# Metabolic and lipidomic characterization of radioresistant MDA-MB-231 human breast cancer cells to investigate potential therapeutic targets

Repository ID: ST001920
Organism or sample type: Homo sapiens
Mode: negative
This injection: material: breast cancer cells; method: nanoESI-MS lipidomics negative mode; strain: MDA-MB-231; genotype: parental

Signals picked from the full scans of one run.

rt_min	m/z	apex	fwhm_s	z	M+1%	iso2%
0.44	1060.5	2.4e3	3	-	-	-
0.44	568.8	2.2e3	2	-	-	-
0.45	585.8	5.3e3	1	-	-	-
0.45	612.4	4.6e3	14	-	-	-
0.45	567.2	4.2e3	11	-	-	-
0.45	832.1	2.4e3	4	-	-	-
0.45	654.1	2.2e3	1	-	-	-
0.45	1037.3	2.2e3	6	-	-	-
0.45	863.7	5.4e3	1	-	-	-
0.45	550.1	4.0e3	6	-	-	-
0.45	607.5	3.8e3	5	-	-	-
0.45	889.6	3.5e3	6	-	-	-
0.45	1088.7	2.4e3	2	1	94	-
0.45	746.6	3.0e3	6	-	-	-
0.45	1038.7	2.7e3	3	-	-	-
0.45	774.7	2.2e3	3	-	-	-
0.45	639.3	2.1e3	6	-	-	-
0.45	535.8	4.4e3	1	-	-	-
0.45	576.2	3.9e3	4	-	-	-
0.45	1067.4	3.3e3	3	-	-	-
0.45	1068.1	2.6e3	2	-	-	-
0.45	732.4	2.5e3	4	-	-	-
0.45	549.4	2.3e3	5	-	-	-
0.45	635.0	2.1e3	6	-	-	-
0.45	1036.7	2.1e3	3	1	102	-
0.45	818.5	5.3e3	2	-	-	-
0.45	582.3	5.2e3	19	-	-	-
0.45	790.3	4.3e3	10	-	-	-
0.45	609.4	4.3e3	2	-	-	-
0.45	616.9	3.6e3	3	-	-	-
0.45	862.6	2.7e3	6	-	-	-
0.45	777.4	2.4e3	8	-	-	-
0.46	831.8	3.1e3	8	-	-	-
0.46	552.4	3.0e3	2	-	-	-
0.46	656.1	2.2e3	10	-	-	-
0.46	533.5	2.2e3	3	-	-	-
0.46	582.8	5.5e3	4	-	-	-
0.46	864.6	3.9e3	5	-	-	-
0.46	831.5	3.0e3	6	-	-	-
0.46	1038.4	2.7e3	12	-	-	-
0.46	913.5	2.6e3	6	-	-	-
0.46	560.2	3.9e3	1	-	-	-
0.46	816.4	2.7e3	7	-	-	-
0.46	1041.4	2.5e3	7	1	90	-
0.46	598.2	2.4e3	1	-	-	-
0.46	622.8	2.4e3	7	-	-	-
0.46	750.3	2.2e3	3	-	-	-
0.46	1058.3	2.2e3	7	-	-	-
0.46	640.9	2.2e3	8	-	-	-
0.46	862.7	2.1e3	2	-	-	-
0.46	578.0	5.6e3	10	-	-	-
0.46	583.1	5.4e3	12	-	-	-
0.46	583.4	5.0e3	4	-	-	-
0.46	587.8	4.3e3	12	-	-	-
0.46	722.6	3.1e3	2	-	-	-
0.46	810.4	3.0e3	7	-	-	-
0.46	1042.3	2.8e3	6	-	-	-
0.46	626.4	2.7e3	4	-	-	-
0.46	556.2	2.2e3	7	-	-	-
0.47	538.4	4.1e3	3	-	-	-
0.47	594.8	3.4e3	2	-	-	-
0.47	806.7	3.4e3	4	-	-	-
0.47	1040.5	3.0e3	8	1	64	-
0.47	814.5	2.2e3	7	-	-	-
0.47	850.6	2.2e3	1	-	-	-
0.47	757.9	3.7e3	4	-	-	-
0.47	614.0	3.3e3	6	-	-	-
0.47	1066.3	2.9e3	2	-	-	-
0.47	614.4	2.5e3	1	-	-	-
0.47	641.2	2.3e3	2	-	-	-
0.47	859.5	2.2e3	4	-	-	-
0.47	889.9	2.2e3	2	1	81	-
0.47	647.0	2.1e3	3	-	-	-
0.47	595.4	5.5e3	7	-	-	-
0.47	844.4	3.4e3	6	-	-	-
0.47	775.6	2.9e3	6	-	-	-
0.47	1069.5	2.8e3	10	-	-	-
0.47	1064.2	2.4e3	5	-	-	-
0.47	1089.4	2.2e3	4	-	-	-
0.47	611.9	5.2e3	20	-	-	-
0.47	596.6	4.9e3	1	-	-	-
0.47	606.9	4.4e3	10	-	-	-
0.47	587.4	4.4e3	2	-	-	-
0.47	809.9	3.9e3	5	-	-	-
0.47	789.8	3.7e3	4	-	-	-
0.47	758.9	3.5e3	5	-	-	-
0.47	617.7	2.6e3	7	-	-	-
0.47	1012.6	2.5e3	7	-	-	-
0.47	830.7	2.2e3	4	-	-	-
0.47	593.6	4.0e3	2	-	-	-
0.47	716.6	2.7e3	12	-	-	-
0.47	605.9	2.4e3	4	-	-	-
0.47	621.0	2.1e3	6	-	-	-
0.47	873.5	2.1e3	4	-	-	-
0.48	612.5	4.3e3	3	-	-	-
0.48	615.1	2.9e3	9	-	-	-
0.48	819.8	2.3e3	1	-	-	-
0.48	523.1	2.3e3	2	-	-	-
0.48	745.6	2.2e3	1	-	-	-
0.48	766.4	2.1e3	2	-	-	-
0.48	776.4	3.7e3	5	-	-	-
0.48	607.2	3.6e3	2	-	-	-
0.48	818.0	3.1e3	5	-	-	-
0.48	634.3	2.8e3	7	-	-	-
0.48	617.4	2.5e3	1	-	-	-
0.48	750.6	2.5e3	8	-	-	-
0.48	805.5	3.8e3	4	-	-	-
0.48	618.1	3.4e3	14	-	-	-
0.48	719.6	3.1e3	2	-	-	-
0.48	1062.5	2.3e3	4	-	-	-
0.48	625.9	2.3e3	7	-	-	-
0.48	567.3	4.2e3	4	-	-	-
0.48	888.7	3.9e3	6	1	84	-
0.48	550.0	3.6e3	6	-	-	-
0.48	812.5	2.4e3	5	1	67	-
0.48	581.6	2.1e3	3	-	-	-
0.48	549.1	2.5e3	4	-	-	-
0.48	804.4	2.4e3	7	-	-	-
0.49	718.6	5.0e3	3	-	-	-
0.49	844.6	2.5e3	3	-	-	-
0.49	1014.5	2.3e3	7	-	-	-
0.49	886.6	4.9e3	4	-	-	-
0.49	577.7	4.0e3	2	-	-	-
0.49	597.2	3.7e3	5	-	-	-
0.49	552.1	3.5e3	11	-	-	-
0.49	510.2	2.7e3	9	-	-	-
0.49	579.0	2.7e3	3	-	-	-
0.49	567.8	4.3e3	3	-	-	-
0.49	557.0	4.1e3	11	-	-	-
0.49	558.2	4.0e3	9	-	-	-
0.49	809.6	3.6e3	15	-	-	-
0.49	819.4	3.2e3	6	-	-	-
0.49	831.2	2.6e3	4	-	-	-
0.49	861.6	5.0e3	5	-	-	-
0.49	511.1	4.3e3	7	-	-	-
0.49	808.6	3.9e3	2	-	-	-
0.49	790.6	3.6e3	1	-	-	-
0.49	833.6	3.4e3	3	-	-	-
0.49	1040.9	2.3e3	6	1	87	-
0.49	721.5	2.3e3	9	-	-	-
0.50	785.1	5.1e3	6	-	-	-
0.50	582.3	4.7e3	1	-	-	-
0.50	631.1	2.6e3	6	-	-	-
0.50	838.5	2.4e3	11	-	-	-
0.50	804.6	2.1e3	1	-	-	-
0.50	748.6	4.8e3	5	1	45	-
0.50	758.3	4.7e3	8	-	-	-
0.50	592.1	4.7e3	5	-	-	-
0.50	620.1	2.4e3	7	-	-	-
0.50	813.4	2.1e3	4	-	-	-
0.50	568.1	5.5e3	4	-	-	-
0.50	789.5	5.4e3	6	-	-	-
0.50	864.6	3.4e3	9	-	-	-
0.50	883.5	2.7e3	7	1	46	-
0.50	718.3	2.6e3	1	-	-	-
0.50	816.4	2.3e3	3	-	-	-
0.50	840.4	2.1e3	4	-	-	-
0.50	758.4	4.8e3	4	-	-	-
0.50	582.3	4.8e3	7	-	-	-
0.50	805.6	5.0e3	4	-	-	-
0.50	1012.6	2.9e3	7	-	-	-
0.50	549.1	2.5e3	6	-	-	-
0.50	857.6	2.2e3	4	-	-	-
0.50	864.2	2.1e3	1	-	-	-
0.51	761.3	5.2e3	7	-	-	-
0.51	612.8	4.1e3	6	-	-	-
0.51	861.6	3.7e3	6	-	-	-
0.51	634.8	2.2e3	10	-	-	-
0.51	1034.0	2.1e3	2	-	-	-
0.51	640.1	3.5e3	10	-	-	-
0.51	539.4	3.3e3	1	-	-	-
0.51	600.0	3.2e3	6	-	-	-
0.51	833.0	2.6e3	1	-	-	-
0.51	871.6	2.2e3	7	1	87	-
0.51	863.7	5.2e3	2	-	-	-
0.51	722.5	2.9e3	3	-	-	-
0.51	1064.6	2.9e3	2	-	-	-
0.51	616.5	4.2e3	1	-	-	-
0.51	534.1	3.4e3	8	-	-	-
0.51	580.9	3.3e3	14	-	-	-
0.51	614.4	2.3e3	1	-	-	-
0.51	596.5	5.5e3	2	-	-	-
0.51	618.2	3.3e3	2	-	-	-
0.51	859.6	2.4e3	8	-	-	-
0.51	621.2	2.3e3	4	-	-	-
0.52	835.2	3.7e3	1	-	-	-
0.52	776.6	2.8e3	7	-	-	-
0.52	775.5	2.5e3	3	-	-	-
0.52	637.1	2.4e3	6	-	-	-
0.52	609.8	5.5e3	9	-	-	-
0.52	538.9	4.9e3	4	1	42	-
0.52	834.2	3.7e3	7	-	-	-
0.52	576.0	3.6e3	6	-	-	-
0.52	833.4	3.3e3	5	-	-	-
0.52	593.0	2.9e3	5	-	-	-
0.52	784.4	2.8e3	1	-	-	-
0.52	1039.5	2.6e3	6	-	-	-
0.52	1036.6	2.4e3	5	-	-	-
0.52	638.1	2.2e3	10	-	-	-
0.52	1087.1	2.2e3	4	-	-	-
